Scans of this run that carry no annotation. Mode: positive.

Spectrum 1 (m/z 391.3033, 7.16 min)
<MZ>149.023 167.034 279.160</MZ>
<I>100 12 7</I>

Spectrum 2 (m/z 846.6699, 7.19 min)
<MZ>788.617 846.669 184.073</MZ>
<I>100 23 11</I>

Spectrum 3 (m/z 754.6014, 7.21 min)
<MZ>362.278 613.548 393.297 363.281 361.274 392.293 394.299 736.555 485.285 612.543 486.289 611.540 295.318 308.302</MZ>
<I>100 78 73 67 61 48 43 13 10 10 10 6 6 5</I>

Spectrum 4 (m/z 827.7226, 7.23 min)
<MZ>827.721 184.073 665.624 647.614 185.075 809.715 664.622</MZ>
<I>100 27 9 5 1 1 1</I>

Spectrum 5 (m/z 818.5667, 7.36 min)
<MZ>818.575 633.580 760.582 677.550 775.524 184.074 655.568</MZ>
<I>100 27 12 8 5 4 3</I>

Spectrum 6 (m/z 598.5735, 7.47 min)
<MZ>598.571 563.534 339.291 581.553 580.584 299.290 286.278 327.318 580.556 268.258 581.492 250.247 493.469 487.334</MZ>
<I>100 71 19 13 11 11 9 7 6 5 4 3 3 3</I>

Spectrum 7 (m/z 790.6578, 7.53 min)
<MZ>605.552 184.073 185.076 264.270 186.078</MZ>
<I>100 83 6 5 5</I>

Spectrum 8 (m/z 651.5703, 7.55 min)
<MZ>59.063 329.322 475.457 634.555 633.615 135.077 633.648</MZ>
<I>100 62 37 32 22 15 11</I>

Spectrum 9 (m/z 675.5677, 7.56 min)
<MZ>616.167 658.552 328.321 387.288 59.061 658.598 313.270</MZ>
<I>100 40 32 21 19 18 12</I>

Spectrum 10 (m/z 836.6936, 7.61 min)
<MZ>777.596 653.603 776.592 652.599 651.531</MZ>
<I>100 55 10 9 5</I>

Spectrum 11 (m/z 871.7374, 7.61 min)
<MZ>813.684 871.739 184.073</MZ>
<I>100 16 15</I>

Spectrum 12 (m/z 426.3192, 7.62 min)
<MZ>426.319 162.947 417.312 264.268 417.813 222.021 184.074 417.833 265.275 118.921 136.933 307.210 404.316 294.204</MZ>
<I>100 18 14 13 7 6 4 3 3 2 2 1 1 1</I>

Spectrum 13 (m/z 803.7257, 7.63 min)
<MZ>803.715 641.627 184.073 623.613 385.272 640.624 793.683 760.532 420.322 787.672 663.588 788.679 785.706 605.607</MZ>
<I>100 25 21 11 7 5 4 4 4 3 1 1 1 1</I>

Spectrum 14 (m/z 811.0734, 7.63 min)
<MZ>752.586 751.581 787.673 627.585 184.074 628.592 750.576 776.599 626.587 649.627 652.611 648.627 631.615 630.624</MZ>
<I>100 80 66 52 51 41 20 19 15 11 8 7 6 5</I>

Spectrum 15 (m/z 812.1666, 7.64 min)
<MZ>627.537 809.653 810.654 184.074 788.672 787.668 812.162 753.584 752.584 776.593 777.595 751.586 652.604 750.580</MZ>
<I>100 92 91 82 67 52 43 35 24 18 16 15 11 11</I>

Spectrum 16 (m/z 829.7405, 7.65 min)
<MZ>829.732 667.643 184.073 649.634 666.639 769.531 811.712 648.632 786.540</MZ>
<I>100 28 18 11 4 2 2 2 1</I>

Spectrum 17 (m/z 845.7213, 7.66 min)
<MZ>787.669 845.715 184.073</MZ>
<I>100 22 17</I>

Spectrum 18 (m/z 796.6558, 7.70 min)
<MZ>778.659 655.572 616.602 264.270 598.585 184.071 418.342 262.253 419.341 634.619 737.541 379.282</MZ>
<I>100 72 46 16 13 12 11 8 7 6 5 4</I>

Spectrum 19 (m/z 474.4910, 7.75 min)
<MZ>474.485 414.819 107.069 418.248 275.261 414.320 362.187 457.460 414.267 289.266 289.279 89.058 362.170 413.012</MZ>
<I>100 31 31 28 26 26 20 19 15 10 9 9 8 7</I>

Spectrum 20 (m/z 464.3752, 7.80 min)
<MZ>464.377 74.099 414.318 343.015 429.093 171.137 447.122 264.257 447.434 414.341 404.953 149.048 71.062</MZ>
<I>100 47 15 11 10 7 5 4 3 3 3 3 2</I>

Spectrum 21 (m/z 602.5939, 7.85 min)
<MZ>567.557 329.328 313.274 602.594 585.571</MZ>
<I>100 59 53 38 8</I>

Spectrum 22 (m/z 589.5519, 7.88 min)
<MZ>554.515 589.550 315.279 314.276 316.283 313.272 552.510 572.531</MZ>
<I>100 49 47 39 21 13 7 6</I>

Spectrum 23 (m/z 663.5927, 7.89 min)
<MZ>646.550 628.534 390.309 313.273 314.278 607.390 551.326 495.265 389.305 316.272 315.269 439.205 298.260 297.258</MZ>
<I>100 47 40 40 38 37 30 28 24 13 11 8 5 5</I>

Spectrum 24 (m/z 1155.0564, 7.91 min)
<MZ>551.503 586.539 313.275 1137.797 1155.056 1138.812 1119.792 633.647 1120.794 559.526 560.516 634.649 569.516 1025.752</MZ>
<I>100 50 38 33 32 23 21 16 15 11 11 10 9 6</I>

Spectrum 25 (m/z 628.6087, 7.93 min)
<MZ>593.574 329.328 339.290 628.609 611.583</MZ>
<I>100 66 59 37 10</I>

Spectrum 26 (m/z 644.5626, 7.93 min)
<MZ>644.565 627.536 609.525 385.274 311.237 293.226 387.290 227.179 269.226 329.248</MZ>
<I>100 92 45 37 36 20 11 5 5 5</I>

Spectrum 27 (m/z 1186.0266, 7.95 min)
<MZ>617.512 1186.018 591.497</MZ>
<I>100 44 35</I>

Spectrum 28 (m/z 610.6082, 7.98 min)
<MZ>610.611 575.500 339.288 59.063 592.631 575.530 593.559 593.590 592.589 575.576 313.279 577.509 557.544 328.334</MZ>
<I>100 24 17 15 12 12 11 10 10 9 9 8 6 6</I>

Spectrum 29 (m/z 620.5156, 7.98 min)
<MZ>602.586 264.268 620.525 603.534 584.575 282.278 585.523 361.273 236.237 287.236</MZ>
<I>100 41 22 18 11 6 6 6 5 5</I>

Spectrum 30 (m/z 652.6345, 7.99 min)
<MZ>634.609 286.274 268.263 59.063 381.303 617.572 635.585 250.252 304.283 547.466 251.235 603.532 339.288 617.531</MZ>
<I>100 43 29 14 13 13 11 10 8 8 7 6 5 5</I>

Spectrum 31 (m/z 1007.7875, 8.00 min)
<MZ>617.511 1007.786 413.266</MZ>
<I>100 77 74</I>

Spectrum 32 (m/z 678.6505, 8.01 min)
<MZ>678.652 59.063 661.444 661.594 602.584 643.583 361.276 357.362 580.552 643.633 340.308 643.651 618.476 580.526</MZ>
<I>100 12 5 4 3 3 3 3 2 2 2 1 1 1</I>

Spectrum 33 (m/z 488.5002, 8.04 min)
<MZ>488.502 107.070 428.328 471.482 289.276 275.256 453.363 89.062 313.272 458.826 419.324 471.513</MZ>
<I>100 34 28 26 16 14 14 10 4 4 3 1</I>

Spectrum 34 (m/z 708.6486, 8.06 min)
<MZ>708.651 88.116 629.617 691.632 673.619 593.579 668.244 667.219 88.109 523.473 663.452 336.181 551.322 593.504</MZ>
<I>100 25 18 18 14 11 9 9 9 8 7 7 6 4</I>

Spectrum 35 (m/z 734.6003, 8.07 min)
<MZ>593.586 184.073 628.602 629.605 88.113</MZ>
<I>100 39 11 6 5</I>

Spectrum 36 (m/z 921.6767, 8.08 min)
<MZ>643.529 839.688 780.605 184.074 863.697 301.138 838.685 736.636</MZ>
<I>100 59 10 9 7 7 5 5</I>

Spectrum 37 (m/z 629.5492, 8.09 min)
<MZ>611.568 264.269 265.272 387.293 313.253 287.237 263.256 262.252 361.277 269.226 282.282 283.282 599.603 389.308</MZ>
<I>100 83 65 32 26 23 21 20 13 11 10 10 9 8</I>

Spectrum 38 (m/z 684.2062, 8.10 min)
<MZ>684.204 429.090 341.020 355.072 221.085 281.052 207.031 295.104 147.064 400.981 324.987</MZ>
<I>100 27 15 11 5 3 3 2 1 1 1</I>

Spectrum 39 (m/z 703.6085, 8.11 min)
<MZ>184.072 59.069 391.283 339.293</MZ>
<I>100 6 5 5</I>

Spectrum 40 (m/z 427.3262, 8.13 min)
<MZ>427.327 418.320 162.946 264.268 383.172 185.118 418.833 418.335 222.022 412.328 105.026 418.815 184.074 407.333</MZ>
<I>100 25 16 9 7 6 6 5 4 4 4 4 3 2</I>

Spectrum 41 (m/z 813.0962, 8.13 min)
<MZ>184.073 628.535 627.565 794.638 650.651 651.627 726.502 795.677 341.321 628.583</MZ>
<I>100 57 8 6 6 5 4 4 4 4</I>

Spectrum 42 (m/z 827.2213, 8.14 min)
<MZ>816.706 815.701 184.073 778.603 779.611 817.708 654.614 655.619</MZ>
<I>100 93 36 31 29 19 13 12</I>

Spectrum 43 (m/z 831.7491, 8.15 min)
<MZ>831.749 669.658 184.073 651.646 668.652 650.645 633.644</MZ>
<I>100 34 16 13 5 2 2</I>

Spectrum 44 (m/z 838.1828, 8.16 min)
<MZ>779.612 655.620 778.608 654.614 653.546 838.184</MZ>
<I>100 43 34 22 8 5</I>

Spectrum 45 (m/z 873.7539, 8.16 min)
<MZ>815.701 873.742 184.073</MZ>
<I>100 25 14</I>

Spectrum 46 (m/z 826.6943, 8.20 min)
<MZ>815.702 816.700 778.606 685.612 184.073 808.693 654.614 641.577 627.534 783.574 548.505 197.079 809.603 646.635</MZ>
<I>100 36 24 24 23 17 11 10 9 6 6 5 4 4</I>

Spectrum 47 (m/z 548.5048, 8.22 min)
<MZ>475.413 419.351 548.501 149.058 531.482 167.069 107.050 205.119 219.180 163.110</MZ>
<I>100 81 77 34 22 19 17 5 5 4</I>

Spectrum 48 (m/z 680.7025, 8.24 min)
<MZ>663.453 607.390 551.326 495.264 664.462 439.206</MZ>
<I>100 28 23 16 4 4</I>

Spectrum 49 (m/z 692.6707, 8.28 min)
<MZ>692.662 414.269 413.264 577.522 675.588 301.142 302.143 657.572 59.062 419.338 418.340 616.609 314.280 595.236</MZ>
<I>100 36 25 14 10 10 9 7 6 3 3 3 3 2</I>

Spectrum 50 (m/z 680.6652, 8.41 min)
<MZ>680.666 663.455 59.063 607.389 551.327 604.603 495.267 622.614 264.269 620.506</MZ>
<I>100 29 16 9 6 6 5 2 1 1</I>

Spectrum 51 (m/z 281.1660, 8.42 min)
<MZ>151.028 150.026 149.023 281.164 207.091 206.089 205.084 122.033</MZ>
<I>100 88 58 20 16 6 4 4</I>

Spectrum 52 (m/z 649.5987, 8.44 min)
<MZ>631.620 264.268 265.271 613.610 282.279 601.611 283.282 252.268 253.272</MZ>
<I>100 39 34 30 9 8 8 6 4</I>

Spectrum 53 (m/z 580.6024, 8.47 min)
<MZ>580.597 301.141 302.144 562.588 268.300 563.545 339.291 312.327 563.578 313.275 286.305</MZ>
<I>100 42 41 16 14 12 7 5 4 3 2</I>

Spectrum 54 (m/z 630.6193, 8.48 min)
<MZ>630.613 264.268 612.606 282.279 252.268 600.603</MZ>
<I>100 42 13 7 4 3</I>

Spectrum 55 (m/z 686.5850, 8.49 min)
<MZ>686.588 391.283 279.158 149.023 385.333 669.602 651.587 205.083 408.309 604.535 167.034</MZ>
<I>100 72 24 17 17 11 9 4 4 3 3</I>

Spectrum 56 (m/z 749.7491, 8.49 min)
<MZ>749.742 102.127 630.635 630.606 731.652 648.620 264.269 386.276 88.113 731.577 608.505 430.322 430.343 282.268</MZ>
<I>100 37 13 11 7 6 6 5 5 4 3 3 3 2</I>

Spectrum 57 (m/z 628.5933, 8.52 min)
<MZ>628.602 593.552 355.325 341.305 327.287 313.274 411.354 611.571 467.406 383.322 610.591 611.539 262.254 439.374</MZ>
<I>100 19 4 4 4 3 3 3 2 2 1 1 1 1</I>

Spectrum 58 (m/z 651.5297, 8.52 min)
<MZ>651.534 633.630 634.590 265.270 615.620 263.253 264.260 616.579 266.275 634.616 262.249</MZ>
<I>100 62 7 5 5 5 4 4 3 3 3</I>

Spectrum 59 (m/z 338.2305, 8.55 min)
<MZ>59.063 321.317 303.301 60.084 60.067 135.118 256.254 279.157 149.022 321.238 83.089 84.079 321.161</MZ>
<I>100 30 26 25 15 8 7 7 6 6 6 5 4</I>

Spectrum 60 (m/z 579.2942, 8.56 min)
<MZ>301.141 579.294</MZ>
<I>100 15</I>

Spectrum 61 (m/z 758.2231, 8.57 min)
<MZ>758.222 281.051 503.107 429.089 341.019 415.035 355.069 221.083 147.064 207.032 326.964 295.101 184.071 266.998</MZ>
<I>100 16 13 9 8 5 5 3 2 1 1 1 1 1</I>

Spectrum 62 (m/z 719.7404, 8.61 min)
<MZ>719.736 88.113 578.526 604.531 632.621 632.651 618.629 441.298 579.543 184.067 339.291 577.517 340.303 605.566</MZ>
<I>100 28 28 21 9 9 5 4 4 4 3 3 2 2</I>

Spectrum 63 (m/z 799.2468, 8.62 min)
<MZ>799.245 391.288 392.287 59.064 614.520 149.020 797.056 614.576 184.074 781.678 392.271 781.637 521.479 796.723</MZ>
<I>100 17 11 10 9 9 7 7 7 5 5 4 4 4</I>

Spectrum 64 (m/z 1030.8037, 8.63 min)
<MZ>577.518 1030.802 651.534 339.288 1013.784 995.769 603.536</MZ>
<I>100 100 15 11 10 7 7</I>

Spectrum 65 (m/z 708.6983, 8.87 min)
<MZ>708.697 59.063 632.634 264.267 650.643 706.428 614.624</MZ>
<I>100 26 11 3 3 1 1</I>

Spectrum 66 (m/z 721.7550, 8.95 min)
<MZ>721.748 88.113 634.652 686.617 397.275 339.287 704.627 580.534 340.294 422.375 421.371 606.545 59.063</MZ>
<I>100 26 12 11 5 3 3 3 2 2 2 1 1</I>

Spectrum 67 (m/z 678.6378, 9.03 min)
<MZ>643.603 661.617 660.664 419.351 421.364 661.470 563.531 345.308 327.308 311.256 339.286 263.259 337.275 580.565</MZ>
<I>100 95 45 38 23 18 11 9 7 7 6 6 5 4</I>

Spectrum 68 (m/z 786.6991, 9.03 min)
<MZ>786.696 184.073 88.113 601.522 207.998 579.528 601.490</MZ>
<I>100 37 11 6 4 2 2</I>

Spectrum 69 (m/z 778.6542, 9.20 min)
<MZ>743.620 778.656 473.329 221.046 696.597 761.619 461.295 725.612 761.728 761.664 193.015 713.574 760.649</MZ>
<I>100 88 23 18 11 11 9 8 6 6 5 4 4</I>

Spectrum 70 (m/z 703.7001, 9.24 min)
<MZ>184.072 255.211 339.298 686.609 541.536 685.677 643.678 340.276 685.716 343.261 135.124 668.677 671.641</MZ>
<I>100 30 14 11 11 8 8 8 7 7 6 6 4</I>

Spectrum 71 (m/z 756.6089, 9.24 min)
<MZ>756.607 696.588 337.241 397.293 416.314</MZ>
<I>100 36 20 3 2</I>

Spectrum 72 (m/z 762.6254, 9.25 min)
<MZ>680.620 762.615 577.519 702.603</MZ>
<I>100 60 14 6</I>

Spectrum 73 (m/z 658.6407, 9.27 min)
<MZ>658.646 640.628 360.351</MZ>
<I>100 68 10</I>

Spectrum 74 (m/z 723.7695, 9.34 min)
<MZ>723.769 88.112 688.632 663.456 636.666 607.392 706.494 551.324 361.276 705.706 674.650 706.630 426.398 706.671</MZ>
<I>100 28 17 15 11 4 3 2 2 2 2 1 1 1</I>

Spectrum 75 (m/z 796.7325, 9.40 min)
<MZ>796.736 197.081 778.622 198.083 764.608 714.554 600.561 237.111 646.490 655.563 149.132</MZ>
<I>100 73 18 15 10 6 6 6 4 4 3</I>

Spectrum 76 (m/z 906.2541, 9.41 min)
<MZ>906.258 429.090 355.069 341.021 281.050 221.084 415.036 889.773 633.522 889.226 503.114 871.773 871.827 629.527</MZ>
<I>100 14 10 4 4 3 2 2 2 1 1 1 1 1</I>

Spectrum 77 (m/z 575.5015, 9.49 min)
<MZ>575.503 279.160 280.163 149.022 205.085 206.089 150.026 197.080 296.186 263.237 573.696 237.222</MZ>
<I>100 27 24 23 14 9 6 4 2 1 1 1</I>

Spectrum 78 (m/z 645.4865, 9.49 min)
<MZ>645.493 197.081 627.490 460.283 487.466 237.109 449.415 137.134 459.261 135.113 610.522 595.460 441.289 413.282</MZ>
<I>100 22 4 3 2 2 2 2 1 1 1 1 1 1</I>

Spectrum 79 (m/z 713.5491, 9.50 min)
<MZ>713.550 197.081 440.378 495.439 468.409 496.440 237.111 439.379 537.396 695.543 467.419 580.545 551.510 681.542</MZ>
<I>100 19 6 5 4 4 3 3 3 3 2 2 2 2</I>

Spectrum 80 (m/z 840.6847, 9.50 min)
<MZ>840.680 655.563 551.502 823.736 549.487 763.491 313.274 553.509 775.545 567.497 566.485</MZ>
<I>100 32 24 6 4 3 3 2 2 2 2</I>

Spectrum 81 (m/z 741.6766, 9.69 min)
<MZ>741.683 496.447 495.437 524.475 468.414 467.409 523.470 600.517 626.533 482.433 724.528 626.502</MZ>
<I>100 42 18 12 8 5 4 4 4 3 2 2</I>

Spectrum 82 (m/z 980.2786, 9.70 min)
<MZ>980.280 429.087 503.111 355.070 281.050 341.019 221.085 415.039 295.103 963.238 207.029 945.807 147.065 927.827</MZ>
<I>100 10 8 7 6 3 2 2 1 1 1 1 1 1</I>

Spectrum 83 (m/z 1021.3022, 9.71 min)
<MZ>1021.308 59.063 1003.869 1018.051 961.500 413.268 961.607</MZ>
<I>100 3 1 1 1 1 1</I>

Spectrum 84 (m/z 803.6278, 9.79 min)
<MZ>803.630 413.266 521.510 520.506 547.525 565.540</MZ>
<I>100 89 18 12 6 5</I>

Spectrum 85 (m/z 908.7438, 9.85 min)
<MZ>823.679 593.573 609.567 619.528 873.796 891.824 59.062 591.562 601.524 891.733</MZ>
<I>100 29 11 9 9 8 7 6 6 5</I>

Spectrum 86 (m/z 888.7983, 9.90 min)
<MZ>888.793 88.113 828.703 603.523 628.538 885.659 871.815 886.008 551.548 821.697 821.737 806.655 577.507 606.551</MZ>
<I>100 11 5 1 1 1 1 1 1 1 1 1 1 1</I>

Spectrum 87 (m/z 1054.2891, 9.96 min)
<MZ>1054.302 355.070 429.090 503.108 281.050 221.084 184.073 1037.276 341.019 577.125 295.103 415.038 369.122 207.032</MZ>
<I>100 12 6 5 5 3 3 2 2 1 1 1 1 1</I>

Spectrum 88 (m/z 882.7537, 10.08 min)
<MZ>882.760 537.489 800.683 847.776 623.508 865.743 609.537 609.483 549.489 611.559 563.504 535.505 597.493 311.238</MZ>
<I>100 25 10 8 8 7 6 5 5 4 3 2 2 2</I>

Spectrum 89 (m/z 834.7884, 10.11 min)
<MZ>834.779 563.533 575.500 535.500 561.514 537.517 547.470 817.782 576.509 562.507 537.482 817.728</MZ>
<I>100 29 25 16 7 5 3 3 2 1 1 1</I>

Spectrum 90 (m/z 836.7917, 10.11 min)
<MZ>836.784 565.541 547.472 549.486 563.525 591.558 537.513 564.541 539.525</MZ>
<I>100 47 19 9 7 3 3 3 2</I>

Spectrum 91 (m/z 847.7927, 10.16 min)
<MZ>576.505 575.503 548.475 547.472 574.492 550.491 830.732 549.488 573.488 602.522 604.538</MZ>
<I>100 65 62 39 33 32 19 18 16 8 4</I>

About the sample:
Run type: pooled QC
Method: QTOF positive mode
Dataset: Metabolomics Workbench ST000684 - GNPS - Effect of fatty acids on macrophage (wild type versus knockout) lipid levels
